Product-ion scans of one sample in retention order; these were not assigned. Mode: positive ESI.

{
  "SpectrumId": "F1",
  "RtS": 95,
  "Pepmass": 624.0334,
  "data": [[624.0337, 3], [622.0288, 100], [558.0134, 6], [540.0057, 15], [477.9880, 5], [475.9895, 5], [455.9829, 3], [393.9717, 2], [331.9540, 3], [290.9258, 2], [289.9426, 4]]
}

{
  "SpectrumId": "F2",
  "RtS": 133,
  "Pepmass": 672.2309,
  "data": [[339.1239, 8], [278.1346, 9], [235.0948, 10], [223.0404, 40], [211.0820, 8], [210.0813, 9], [209.0790, 100], [206.0886, 7], [205.0854, 32], [193.0863, 8], [192.0790, 13], [191.0697, 20], [190.0630, 11], [187.0725, 15], [181.0835, 21], [179.0697, 25], [177.0527, 21], [175.0728, 10], [168.0733, 6], [167.0700, 32], [161.0608, 13], [153.0911, 10], [152.0825, 6], [151.0756, 24], [149.0584, 25], [147.0816, 6], [147.0440, 13], [131.0495, 8]]
}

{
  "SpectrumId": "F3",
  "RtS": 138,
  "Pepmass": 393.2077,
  "data": [[393.2084, 100], [278.1334, 7], [149.0220, 6], [124.1105, 5], [118.0879, 8]]
}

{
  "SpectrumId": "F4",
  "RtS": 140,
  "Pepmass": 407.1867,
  "data": [[407.1880, 100], [405.1765, 6], [349.1832, 22], [247.0536, 6], [209.1508, 5], [207.0687, 5], [185.0411, 5], [147.1150, 7]]
}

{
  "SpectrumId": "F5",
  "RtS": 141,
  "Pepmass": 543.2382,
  "data": [[543.2385, 100], [541.3052, 4], [541.2222, 33], [411.2018, 5], [385.1511, 3], [335.0914, 7], [305.1837, 3], [291.1683, 3], [278.1434, 4], [234.1075, 5], [145.0262, 3]]
}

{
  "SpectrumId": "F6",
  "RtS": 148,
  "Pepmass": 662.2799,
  "data": [[662.2810, 100], [303.1481, 3], [207.0632, 6], [180.0755, 4], [179.0697, 5], [177.0544, 11], [147.0422, 3], [145.0284, 6], [137.0602, 5], [110.0975, 32], [93.0718, 11], [91.0558, 3]]
}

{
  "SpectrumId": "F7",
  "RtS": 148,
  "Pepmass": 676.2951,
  "data": [[676.2943, 100], [143.0817, 4], [125.1158, 10], [124.1128, 39], [93.0718, 5]]
}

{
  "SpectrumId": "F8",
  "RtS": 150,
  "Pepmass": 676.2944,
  "data": [[676.2952, 100], [316.1549, 5], [177.0548, 5], [124.1124, 35]]
}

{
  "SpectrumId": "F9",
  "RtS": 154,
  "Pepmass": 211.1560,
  "data": [[211.1555, 66], [157.0859, 3], [125.1171, 12], [124.1127, 100], [109.0887, 2], [95.0873, 3], [93.0717, 19], [91.0559, 4]]
}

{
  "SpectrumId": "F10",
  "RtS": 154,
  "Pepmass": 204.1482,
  "data": [[204.1480, 94], [176.1201, 8], [142.1229, 9], [125.1159, 13], [124.1134, 100], [110.0980, 24], [93.0718, 41], [91.0567, 26]]
}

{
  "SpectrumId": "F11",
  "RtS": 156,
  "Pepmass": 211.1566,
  "data": [[211.1559, 49], [125.1164, 11], [124.1132, 100], [95.0872, 2], [94.0734, 3], [93.0720, 13], [91.0568, 9]]
}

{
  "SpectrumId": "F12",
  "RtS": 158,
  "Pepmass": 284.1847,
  "data": [[284.1836, 100], [226.1123, 9], [225.1103, 36], [217.0295, 5], [152.0834, 6], [135.0815, 5], [124.1080, 6], [124.0404, 5], [110.0968, 15], [98.9755, 6], [93.0715, 6]]
}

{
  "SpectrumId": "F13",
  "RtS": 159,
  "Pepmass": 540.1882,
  "data": [[224.0443, 2], [223.0406, 8], [211.0845, 2], [210.0831, 12], [209.0797, 100], [204.0670, 2], [191.0688, 3], [182.0883, 3], [181.0853, 28], [178.0577, 3], [177.0541, 36], [167.0696, 4], [154.0971, 2], [153.0909, 15], [149.0599, 35], [134.0370, 2], [125.0599, 3], [121.0658, 9], [106.0417, 4]]
}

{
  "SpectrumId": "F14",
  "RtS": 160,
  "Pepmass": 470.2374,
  "data": [[470.2371, 100], [468.2562, 7], [454.2365, 6], [436.2126, 4], [329.0594, 5], [309.1855, 18], [308.1839, 79], [297.1828, 6], [269.1871, 4], [177.0541, 5], [165.0923, 4], [163.0745, 4], [135.0788, 4], [127.0436, 3], [124.1099, 7], [111.0975, 3], [110.0979, 36], [91.0551, 3]]
}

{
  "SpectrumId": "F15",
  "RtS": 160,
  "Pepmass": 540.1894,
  "data": [[223.0403, 10], [211.0833, 3], [210.0840, 10], [209.0803, 100], [191.0714, 4], [182.0885, 3], [181.0846, 28], [178.0566, 5], [177.0540, 37], [167.0679, 3], [163.0749, 3], [153.0900, 12], [151.0743, 2], [150.0625, 3], [149.0597, 36], [125.0607, 5], [124.1113, 2], [121.0650, 11], [106.0420, 2]]
}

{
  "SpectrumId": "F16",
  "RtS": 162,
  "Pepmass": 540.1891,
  "data": [[223.0429, 10], [210.0832, 14], [209.0801, 100], [191.0700, 5], [182.0891, 4], [181.0856, 32], [178.0575, 5], [177.0543, 29], [167.0703, 2], [153.0907, 10], [150.0625, 4], [149.0596, 33], [125.0608, 4], [121.0661, 5], [106.0423, 4]]
}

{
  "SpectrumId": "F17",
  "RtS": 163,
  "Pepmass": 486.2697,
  "data": [[486.2695, 53], [484.2506, 3], [326.2219, 2], [325.2192, 18], [324.2163, 100], [125.1155, 4], [124.1131, 60]]
}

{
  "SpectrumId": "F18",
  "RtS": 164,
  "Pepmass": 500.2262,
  "data": [[500.2272, 100], [498.2106, 5], [178.0576, 2], [177.0544, 9], [163.0739, 3], [145.0270, 3], [111.1008, 2], [110.0977, 19], [93.0725, 6], [91.0554, 6]]
}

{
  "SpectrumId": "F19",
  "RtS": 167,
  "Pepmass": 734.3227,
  "data": [[734.3179, 15], [691.3289, 3], [325.2190, 18], [324.2152, 100], [231.0468, 5], [205.0695, 4], [187.0598, 5], [159.0287, 3], [145.0492, 3], [127.0403, 8], [124.1119, 30], [109.0327, 4], [97.0282, 3], [96.0833, 4]]
}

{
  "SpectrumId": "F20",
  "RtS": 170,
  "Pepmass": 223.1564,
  "data": [[223.1557, 14], [142.1230, 2], [140.1074, 8], [125.1160, 8], [124.1133, 100], [96.0819, 3], [95.0877, 2], [93.0709, 8], [91.0564, 7]]
}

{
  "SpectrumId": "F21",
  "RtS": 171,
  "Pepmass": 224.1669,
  "data": [[224.1651, 78], [197.1404, 3], [140.1074, 18], [137.0963, 3], [125.1164, 20], [124.1145, 100], [96.0827, 5], [95.0870, 3], [94.0736, 3], [93.0720, 18], [91.0563, 17]]
}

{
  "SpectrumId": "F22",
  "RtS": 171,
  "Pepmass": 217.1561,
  "data": [[217.1563, 75], [198.1487, 4], [196.1311, 2], [165.0899, 4], [142.1225, 6], [140.1077, 6], [137.0951, 7], [127.0749, 3], [126.0915, 5], [125.1168, 20], [124.1133, 100], [111.1010, 5], [110.0976, 29], [109.0663, 2], [96.0818, 4], [95.0845, 4], [93.0711, 20], [92.0607, 3], [91.0557, 20]]
}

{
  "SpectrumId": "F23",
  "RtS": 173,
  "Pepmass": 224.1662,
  "data": [[224.1644, 66], [197.1402, 2], [140.1073, 10], [125.1164, 13], [124.1139, 100], [96.0824, 3], [93.0715, 15], [91.0564, 9]]
}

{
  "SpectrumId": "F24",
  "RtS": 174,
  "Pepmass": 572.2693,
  "data": [[572.2686, 39], [570.2515, 3], [529.2807, 3], [528.2763, 9], [486.2690, 2], [326.2224, 3], [325.2176, 19], [324.2154, 100], [322.1974, 3], [287.0507, 3], [219.0999, 5], [187.0589, 4], [127.0397, 3], [125.1165, 6], [124.1133, 54], [109.0289, 4], [96.0823, 2]]
}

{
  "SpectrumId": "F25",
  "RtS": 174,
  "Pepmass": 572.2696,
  "data": [[572.2691, 46], [529.2822, 2], [528.2777, 6], [326.2190, 3], [325.2190, 21], [324.2161, 100], [219.1008, 4], [187.0585, 5], [127.0388, 3], [125.1156, 5], [124.1129, 51], [96.0820, 3]]
}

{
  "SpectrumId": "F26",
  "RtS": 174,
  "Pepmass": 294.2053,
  "data": [[294.2048, 100], [272.0982, 7], [231.0155, 5], [147.0443, 5], [137.0555, 5], [110.0975, 28], [94.0762, 4], [93.0706, 9], [91.0554, 7]]
}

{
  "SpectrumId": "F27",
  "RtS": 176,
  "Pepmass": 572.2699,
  "data": [[572.2691, 33], [529.2817, 2], [528.2784, 6], [486.2674, 3], [326.2215, 3], [325.2186, 23], [324.2155, 100], [187.0601, 3], [127.0384, 3], [125.1156, 6], [124.1131, 59], [109.0296, 3], [96.0817, 3]]
}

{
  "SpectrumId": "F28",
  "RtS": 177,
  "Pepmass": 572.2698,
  "data": [[572.2698, 53], [570.2889, 34], [529.2739, 5], [528.2704, 9], [511.2218, 10], [371.1709, 8], [326.2173, 6], [325.2184, 22], [324.2151, 100], [322.2028, 7], [232.0675, 10], [227.1257, 5], [187.0587, 5], [183.1050, 5], [177.0523, 6], [169.0441, 5], [168.0710, 10], [167.0705, 34], [165.0894, 21], [165.0506, 4], [152.0466, 4], [137.0953, 15], [127.0402, 6], [125.1155, 11], [124.1133, 91], [110.1006, 7], [109.1041, 5], [96.0822, 15]]
}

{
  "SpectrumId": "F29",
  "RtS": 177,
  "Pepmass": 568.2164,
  "data": [[568.2207, 10], [550.2055, 9], [511.2134, 12], [509.1973, 13], [415.1361, 7], [396.1457, 12], [371.1644, 21], [366.1344, 17], [324.2159, 22], [322.2010, 8], [273.1074, 9], [261.0762, 11], [235.0955, 11], [233.0837, 8], [231.0621, 38], [227.1287, 22], [217.0872, 13], [205.0802, 7], [191.0721, 7], [168.0706, 10], [167.0706, 100], [165.0902, 29], [139.0715, 9], [137.0972, 20], [124.1137, 34], [121.0311, 9], [110.0977, 20], [107.0499, 16]]
}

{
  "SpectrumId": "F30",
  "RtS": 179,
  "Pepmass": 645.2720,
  "data": [[645.2728, 100], [482.2201, 7], [355.1164, 4], [338.1105, 6], [337.1067, 25], [325.1046, 5], [306.0788, 4], [305.0799, 8], [277.0785, 4], [213.0517, 4], [207.0662, 4], [201.0513, 7], [177.0512, 3], [147.0453, 4], [137.0586, 8], [111.1011, 5], [110.0970, 45], [93.0715, 16], [91.0558, 8]]
}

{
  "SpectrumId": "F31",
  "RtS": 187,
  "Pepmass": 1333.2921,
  "data": [[668.1529, 5], [667.1487, 15], [535.1092, 4], [289.0603, 4], [288.0565, 17], [287.0540, 100]]
}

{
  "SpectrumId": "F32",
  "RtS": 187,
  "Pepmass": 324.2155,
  "data": [[324.2143, 100], [125.1169, 8], [124.1124, 41], [93.0709, 5]]
}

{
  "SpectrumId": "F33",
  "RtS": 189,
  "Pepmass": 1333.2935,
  "data": [[668.1500, 3], [667.1492, 20], [535.1074, 5], [289.0602, 3], [288.0582, 17], [287.0536, 100], [249.0539, 3], [133.0514, 3]]
}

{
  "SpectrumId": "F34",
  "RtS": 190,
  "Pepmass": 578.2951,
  "data": [[578.2957, 100], [469.2566, 7], [468.2563, 15], [328.1421, 2], [287.0540, 11], [165.0918, 4], [125.1147, 4], [124.1131, 63], [96.0822, 4]]
}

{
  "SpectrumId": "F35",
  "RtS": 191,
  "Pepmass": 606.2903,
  "data": [[606.2903, 74], [604.2726, 3], [469.2617, 5], [468.2575, 15], [165.0898, 2], [125.1159, 7], [124.1129, 100], [110.0982, 5], [109.0300, 2], [96.0827, 8]]
}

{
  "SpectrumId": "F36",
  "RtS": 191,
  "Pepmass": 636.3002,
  "data": [[636.2999, 57], [634.2834, 2], [470.2632, 2], [469.2626, 7], [468.2589, 24], [460.3409, 4], [458.3253, 8], [440.3128, 3], [324.2156, 4], [239.1489, 2], [238.1442, 2], [171.0643, 5], [147.1143, 2], [142.1234, 2], [139.0388, 3], [125.1162, 7], [124.1131, 100], [96.0825, 7], [93.0674, 2]]
}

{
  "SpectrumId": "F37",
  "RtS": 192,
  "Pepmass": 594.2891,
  "data": [[594.2905, 54], [592.2695, 14], [455.2482, 11], [454.2417, 33], [436.2377, 9], [301.0714, 17], [165.0900, 10], [163.0405, 5], [141.0527, 6], [137.0972, 9], [125.1174, 5], [124.1137, 11], [111.1010, 6], [110.0975, 100], [93.0702, 10]]
}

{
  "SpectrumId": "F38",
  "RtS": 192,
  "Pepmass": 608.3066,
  "data": [[608.3065, 100], [606.2917, 7], [469.2603, 5], [468.2577, 18], [165.0906, 3], [141.0547, 2], [125.1163, 7], [124.1132, 86], [96.0814, 5]]
}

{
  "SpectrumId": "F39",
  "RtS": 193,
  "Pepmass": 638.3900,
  "data": [[638.3897, 47], [636.3005, 6], [477.3375, 2], [476.3362, 7], [468.2577, 3], [461.3441, 3], [460.3405, 12], [459.3276, 6], [458.3243, 22], [440.3148, 3], [239.1497, 3], [238.1426, 7], [142.1230, 9], [125.1160, 7], [124.1134, 100], [96.0821, 5]]
}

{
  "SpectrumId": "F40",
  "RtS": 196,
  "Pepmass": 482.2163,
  "data": [[482.2164, 100], [338.1060, 1], [337.1061, 8], [326.1088, 1], [325.1041, 3], [322.0811, 1], [319.0932, 1], [307.0938, 1], [306.0820, 1], [305.0788, 5], [290.0548, 1], [277.0844, 1], [213.0501, 1], [202.0591, 1], [201.0533, 4], [161.1312, 1], [161.0581, 1], [137.0600, 3], [124.1121, 1], [111.1004, 2], [110.0974, 26], [94.0762, 2], [93.0716, 9], [91.0562, 4]]
}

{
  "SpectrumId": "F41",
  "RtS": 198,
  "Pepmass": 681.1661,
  "data": [[470.2435, 9], [302.0718, 16], [301.0684, 100], [287.0524, 12], [286.0444, 6], [271.0585, 13], [191.1412, 8], [177.0533, 7], [175.0744, 7], [166.0818, 5], [153.0163, 10], [110.0975, 5]]
}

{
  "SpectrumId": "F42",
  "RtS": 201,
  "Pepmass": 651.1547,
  "data": [[649.3351, 4], [648.3354, 10], [469.2592, 3], [468.2566, 14], [273.0667, 6], [272.0595, 19], [271.0588, 100], [207.0638, 19], [175.0387, 9], [163.0732, 6], [131.0484, 3], [125.1152, 5], [124.1128, 37], [110.0963, 3]]
}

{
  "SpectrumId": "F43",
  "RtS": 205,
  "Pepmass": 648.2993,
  "data": [[648.3023, 100], [646.2944, 2], [470.2696, 2], [469.2594, 6], [468.2560, 29], [324.2181, 3], [271.0594, 9], [163.0383, 3], [125.1170, 8], [124.1130, 81], [110.0977, 2], [96.0819, 6], [91.0528, 2]]
}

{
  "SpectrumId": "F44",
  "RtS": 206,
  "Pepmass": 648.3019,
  "data": [[648.3018, 100], [469.2591, 7], [468.2580, 20], [324.2153, 2], [271.0603, 6], [165.0898, 3], [163.0388, 4], [125.1163, 7], [124.1131, 89], [110.0983, 3], [96.0823, 9]]
}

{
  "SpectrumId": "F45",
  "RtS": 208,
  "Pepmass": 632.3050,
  "data": [[632.3061, 100], [469.2603, 4], [468.2567, 19], [450.2479, 2], [366.2084, 3], [165.0893, 6], [147.0452, 5], [125.1160, 12], [124.1128, 90], [110.0969, 2], [96.0826, 8], [94.0664, 2], [93.0719, 2]]
}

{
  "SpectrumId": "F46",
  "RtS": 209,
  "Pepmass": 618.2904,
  "data": [[618.2849, 47], [558.0148, 29], [540.0059, 100], [480.2501, 18], [477.9851, 60], [475.9869, 38], [455.9832, 21], [415.9753, 39], [413.9778, 35], [177.0558, 23], [124.1155, 20], [110.0975, 75]]
}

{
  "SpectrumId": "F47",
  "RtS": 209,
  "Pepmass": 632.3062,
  "data": [[632.3067, 82], [630.2982, 3], [469.2608, 4], [468.2577, 16], [327.1409, 2], [324.2156, 3], [165.0891, 4], [163.0391, 2], [147.0436, 7], [125.1160, 11], [124.1132, 100], [96.0823, 6], [91.0579, 3]]
}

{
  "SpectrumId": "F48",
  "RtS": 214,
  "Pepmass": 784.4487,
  "data": [[784.4459, 23], [622.3972, 2], [462.3486, 2], [461.3435, 5], [460.3409, 17], [445.3472, 4], [444.3437, 17], [443.3320, 9], [442.3312, 29], [424.3205, 5], [374.2680, 5], [239.1485, 4], [238.1417, 12], [189.1637, 3], [145.0493, 7], [142.1227, 12], [140.1069, 6], [127.0400, 4], [125.1161, 8], [124.1132, 100], [121.1014, 3], [97.0297, 2], [96.0825, 8]]
}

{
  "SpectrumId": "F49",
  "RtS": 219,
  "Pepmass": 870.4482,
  "data": [[870.4495, 17], [462.3445, 2], [461.3448, 7], [460.3404, 24], [445.3497, 5], [444.3437, 18], [443.3342, 25], [442.3300, 88], [424.3200, 3], [375.2727, 3], [374.2665, 6], [239.1486, 4], [238.1421, 15], [231.0483, 2], [189.1623, 3], [187.0592, 2], [149.1321, 2], [145.0501, 2], [142.1226, 12], [140.1069, 6], [127.0395, 4], [125.1157, 12], [124.1133, 100], [121.1015, 2], [96.0828, 7]]
}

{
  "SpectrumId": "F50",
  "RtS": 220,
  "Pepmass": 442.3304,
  "data": [[442.3293, 100], [239.1495, 6], [238.1409, 6], [143.1242, 4], [142.1228, 19], [125.1186, 6], [124.1136, 19]]
}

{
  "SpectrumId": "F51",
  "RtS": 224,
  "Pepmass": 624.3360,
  "data": [[622.3942, 62], [622.0286, 38], [540.0031, 6], [477.9888, 3], [461.3438, 3], [460.3402, 10], [455.9861, 2], [445.3483, 9], [444.3454, 20], [443.3315, 5], [442.3293, 18], [393.9683, 2], [239.1488, 4], [238.1427, 9], [189.1625, 3], [142.1228, 13], [140.1076, 3], [125.1163, 8], [124.1130, 100], [96.0837, 4]]
}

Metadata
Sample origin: Capsicum annuum
Instrument: maXis
Preparation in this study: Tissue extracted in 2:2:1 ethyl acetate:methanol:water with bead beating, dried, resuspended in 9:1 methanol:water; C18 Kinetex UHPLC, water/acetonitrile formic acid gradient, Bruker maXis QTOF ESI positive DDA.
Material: stem
Method: maXis QTOF, C18, positive mode
Study: 3D Nightshade MaXis
Tags: Plant, Metabolomics, Untargeted Metabolomics, Nightshade
Accession: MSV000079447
